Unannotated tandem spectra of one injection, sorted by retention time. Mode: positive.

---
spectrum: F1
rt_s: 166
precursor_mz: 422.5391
moz: [131.0032, 149.0123, 167.0241, 337.5007, 376.5147]
h: [100, 68, 41, 24, 53]

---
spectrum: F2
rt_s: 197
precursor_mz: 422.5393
moz: [112.9933, 131.0013, 149.0139, 167.0273]
h: [17, 69, 100, 17]

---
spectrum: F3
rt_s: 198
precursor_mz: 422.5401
moz: [131.0032, 149.0114, 167.0218, 413.9801]
h: [82, 100, 51, 17]

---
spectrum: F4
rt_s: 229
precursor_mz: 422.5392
moz: [58.9643, 112.9927, 131.0021, 149.0137, 167.0252]
h: [20, 22, 88, 100, 48]

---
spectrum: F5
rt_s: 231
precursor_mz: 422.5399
moz: [131.0023, 149.0099, 167.0231, 269.9391, 331.9554, 415.9709]
h: [92, 100, 34, 18, 14, 18]

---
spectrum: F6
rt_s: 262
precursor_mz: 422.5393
moz: [112.9903, 131.0039, 149.0115, 167.0187, 180.9904, 233.0389]
h: [15, 56, 100, 23, 15, 13]

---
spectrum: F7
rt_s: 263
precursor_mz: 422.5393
moz: [131.0030, 149.0123, 167.0255, 327.4963, 376.5179]
h: [50, 100, 15, 16, 24]

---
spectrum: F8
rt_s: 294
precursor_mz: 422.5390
moz: [98.9767, 131.0029, 149.0141, 167.0233, 393.9832]
h: [13, 62, 100, 44, 15]

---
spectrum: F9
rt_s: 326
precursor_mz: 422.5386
moz: [58.9646, 112.9937, 131.0027, 149.0108, 167.0217, 186.9683, 413.9810]
h: [21, 22, 100, 88, 55, 19, 22]

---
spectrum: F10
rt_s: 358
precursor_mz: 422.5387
moz: [98.9777, 112.9909, 131.0011, 149.0113, 167.0230]
h: [30, 22, 100, 79, 68]

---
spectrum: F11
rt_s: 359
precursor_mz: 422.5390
moz: [112.9914, 131.0024, 149.0138, 167.0230]
h: [20, 82, 100, 31]

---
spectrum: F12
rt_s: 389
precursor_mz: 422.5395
moz: [131.0020, 149.0121, 167.0208, 180.9870, 277.9819, 289.9414, 415.7327]
h: [100, 53, 29, 16, 15, 18, 16]

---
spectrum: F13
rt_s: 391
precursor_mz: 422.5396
moz: [131.0034, 149.0128, 167.0225, 376.5154]
h: [56, 100, 43, 20]

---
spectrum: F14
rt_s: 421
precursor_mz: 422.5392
moz: [131.0013, 149.0151, 151.0063, 167.0229, 180.9835]
h: [78, 100, 17, 56, 18]

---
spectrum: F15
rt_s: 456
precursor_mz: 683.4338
moz: [337.1084, 338.1091, 365.1399, 366.1313, 622.0229, 683.4385]
h: [8, 14, 12, 11, 5, 100]

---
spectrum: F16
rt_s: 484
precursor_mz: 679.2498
moz: [337.1047, 338.1019, 365.1364, 366.1412]
h: [35, 5, 100, 25]

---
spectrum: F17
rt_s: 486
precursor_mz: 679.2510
moz: [337.1055, 338.1115, 365.1363, 366.1382, 367.1350]
h: [41, 16, 100, 26, 7]

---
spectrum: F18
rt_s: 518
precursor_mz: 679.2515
moz: [337.1049, 338.1095, 365.1368, 366.1353]
h: [58, 8, 100, 23]

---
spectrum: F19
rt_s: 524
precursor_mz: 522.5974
moz: [270.3156, 520.5799, 522.5973]
h: [4, 5, 100]

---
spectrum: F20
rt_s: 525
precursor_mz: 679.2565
moz: [337.1053, 338.1108, 365.1361, 366.1390, 367.1452]
h: [63, 16, 100, 29, 5]

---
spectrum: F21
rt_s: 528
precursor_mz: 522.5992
moz: [520.5850, 522.5968]
h: [2, 100]

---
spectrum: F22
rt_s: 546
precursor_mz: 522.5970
moz: [270.3190, 520.5823, 522.5988]
h: [2, 2, 100]

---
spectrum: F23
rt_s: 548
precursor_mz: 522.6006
moz: [270.3144, 522.5984]
h: [5, 100]

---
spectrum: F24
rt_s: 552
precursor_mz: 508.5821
moz: [195.0852, 506.5207, 508.5803]
h: [7, 5, 100]

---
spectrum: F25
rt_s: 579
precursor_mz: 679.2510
moz: [100.1151, 337.1059, 338.1057, 365.1379, 366.1407, 367.1458, 381.3839, 622.0257, 645.6357, 663.6533]
h: [4, 64, 15, 100, 20, 6, 22, 5, 16, 5]

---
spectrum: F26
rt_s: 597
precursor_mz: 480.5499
moz: [480.4937, 480.5506]
h: [11, 100]

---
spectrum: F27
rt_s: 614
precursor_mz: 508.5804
moz: [203.0498, 508.5818]
h: [5, 100]

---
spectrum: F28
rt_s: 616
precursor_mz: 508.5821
moz: [507.3326, 508.5821]
h: [4, 100]

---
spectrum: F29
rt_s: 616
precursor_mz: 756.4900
moz: [87.0455, 184.0726, 337.1030, 733.4926, 756.4862]
h: [5, 15, 11, 5, 100]

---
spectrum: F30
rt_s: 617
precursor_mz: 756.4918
moz: [184.0743, 337.1082, 365.1164, 417.2491, 704.9750, 733.4995, 756.4928]
h: [37, 16, 6, 8, 6, 7, 100]

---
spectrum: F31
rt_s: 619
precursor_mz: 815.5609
moz: [117.0929, 175.1351, 337.1058, 338.1033, 389.2520, 447.2935, 505.3378, 563.3751, 621.4191, 815.5584]
h: [8, 4, 55, 11, 6, 4, 5, 6, 5, 100]

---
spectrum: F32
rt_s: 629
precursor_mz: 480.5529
moz: [480.4695, 480.5518]
h: [4, 100]

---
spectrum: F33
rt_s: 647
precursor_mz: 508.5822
moz: [507.3289, 508.3326, 508.5820]
h: [12, 5, 100]

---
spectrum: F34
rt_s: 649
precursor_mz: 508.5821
moz: [195.0881, 508.5832]
h: [3, 100]

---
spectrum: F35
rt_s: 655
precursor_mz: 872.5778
moz: [190.9044, 200.1203, 203.1269, 337.1009, 365.1096, 417.2494, 475.2844, 533.3311, 591.3746, 649.4163, 707.4572, 765.4955, 823.5321, 870.0978, 870.5970, 872.5777]
h: [8, 4, 3, 3, 9, 5, 7, 5, 3, 5, 5, 4, 3, 5, 4, 100]

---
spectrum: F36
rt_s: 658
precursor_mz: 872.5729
moz: [87.0447, 99.0823, 190.9017, 200.1253, 337.1059, 338.1102, 365.1055, 417.2400, 475.2906, 533.3334, 591.3713, 707.4585, 765.4965, 870.5897, 872.5731]
h: [3, 4, 6, 5, 4, 3, 6, 5, 4, 6, 5, 3, 4, 3, 100]

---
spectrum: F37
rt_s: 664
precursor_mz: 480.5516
moz: [242.2782, 480.5527]
h: [4, 100]

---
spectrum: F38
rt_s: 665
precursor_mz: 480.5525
moz: [254.2888, 480.5497]
h: [4, 100]

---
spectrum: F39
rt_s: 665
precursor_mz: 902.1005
moz: [80.9490, 157.1246, 190.9037, 229.1431, 231.0851, 337.1028, 359.2039, 417.2486, 475.2819, 476.2881, 533.3300, 591.3640, 649.4135, 650.4314, 707.4517, 765.4927, 823.5322, 899.1219, 899.6049, 902.1000]
h: [2, 2, 3, 2, 2, 4, 2, 2, 5, 3, 3, 4, 3, 2, 6, 3, 3, 2, 3, 100]

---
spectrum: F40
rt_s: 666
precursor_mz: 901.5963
moz: [87.0476, 200.1242, 203.1319, 233.1758, 337.1043, 359.2041, 417.2398, 475.2883, 533.3281, 534.3411, 591.3776, 592.3681, 649.4129, 707.4512, 708.4641, 765.4918, 823.5323, 881.5801, 899.6156, 901.5975]
h: [3, 3, 3, 2, 5, 3, 4, 3, 4, 2, 6, 2, 6, 4, 2, 4, 3, 2, 3, 100]

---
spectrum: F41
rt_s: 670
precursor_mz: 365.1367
moz: [184.8908, 203.0546, 365.1381]
h: [5, 14, 100]

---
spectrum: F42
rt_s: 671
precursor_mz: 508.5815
moz: [226.2149, 254.2475, 254.2844, 255.2510, 268.3001, 271.2797, 282.2795, 283.2831, 299.3081, 309.3093, 505.5152, 506.5289, 508.5826]
h: [5, 31, 5, 6, 5, 4, 45, 6, 7, 3, 5, 4, 100]

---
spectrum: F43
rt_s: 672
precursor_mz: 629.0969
moz: [337.1062, 365.1066, 409.2729, 629.0956]
h: [9, 5, 4, 100]

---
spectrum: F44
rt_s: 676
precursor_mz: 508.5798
moz: [135.0031, 254.2511, 254.2797, 268.3022, 282.2676, 505.5200, 508.5830]
h: [3, 4, 4, 4, 4, 5, 100]

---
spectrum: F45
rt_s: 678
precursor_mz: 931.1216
moz: [87.0465, 99.0822, 157.1250, 200.1326, 337.1097, 365.1368, 417.2443, 475.2925, 533.3359, 591.3751, 649.4063, 707.4595, 765.4935, 766.4929, 823.5535, 824.5206, 881.5809, 928.1354, 928.6270, 929.1525, 931.1177]
h: [2, 3, 3, 3, 3, 3, 3, 4, 3, 3, 3, 3, 4, 3, 3, 3, 2, 2, 4, 3, 100]

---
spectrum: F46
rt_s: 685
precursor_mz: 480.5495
moz: [254.2848, 480.5524]
h: [5, 100]

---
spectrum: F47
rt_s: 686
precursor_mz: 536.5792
moz: [135.0018, 184.8882, 203.0522, 256.2613, 281.2975, 282.2800, 284.2983, 285.3028, 299.3042, 318.7889, 336.8051, 337.1031, 363.7896, 381.7950, 408.7879, 426.7962, 471.7991, 492.5480, 536.5762]
h: [4, 3, 9, 3, 3, 6, 7, 3, 3, 4, 4, 3, 3, 4, 3, 7, 3, 5, 100]

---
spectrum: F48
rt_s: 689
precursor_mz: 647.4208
moz: [337.1056, 338.1099, 394.2427, 592.3707, 647.4231]
h: [100, 11, 4, 4, 53]

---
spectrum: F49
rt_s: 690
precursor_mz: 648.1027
moz: [117.0931, 337.1054, 338.1104, 447.2935, 621.4168, 632.0923, 648.1055]
h: [2, 100, 11, 3, 2, 3, 59]

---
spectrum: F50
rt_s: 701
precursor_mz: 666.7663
moz: [87.0469, 158.9671, 226.9499, 311.2964, 337.0983, 417.2440, 475.2877, 536.5825, 651.4265, 651.7777, 663.4590, 666.7688]
h: [5, 7, 6, 12, 6, 9, 8, 10, 7, 11, 6, 100]

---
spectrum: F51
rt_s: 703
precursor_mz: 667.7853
moz: [331.2092, 337.1051, 417.2442, 475.2785, 496.3427, 505.3382, 525.3488, 536.5705, 651.4371, 667.7880]
h: [3, 5, 4, 3, 4, 4, 5, 5, 6, 100]

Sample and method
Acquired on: maXis
Run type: blank
Method: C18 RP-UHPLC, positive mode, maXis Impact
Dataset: GFOP - Food - Plate3 fermentedLQ
Accession: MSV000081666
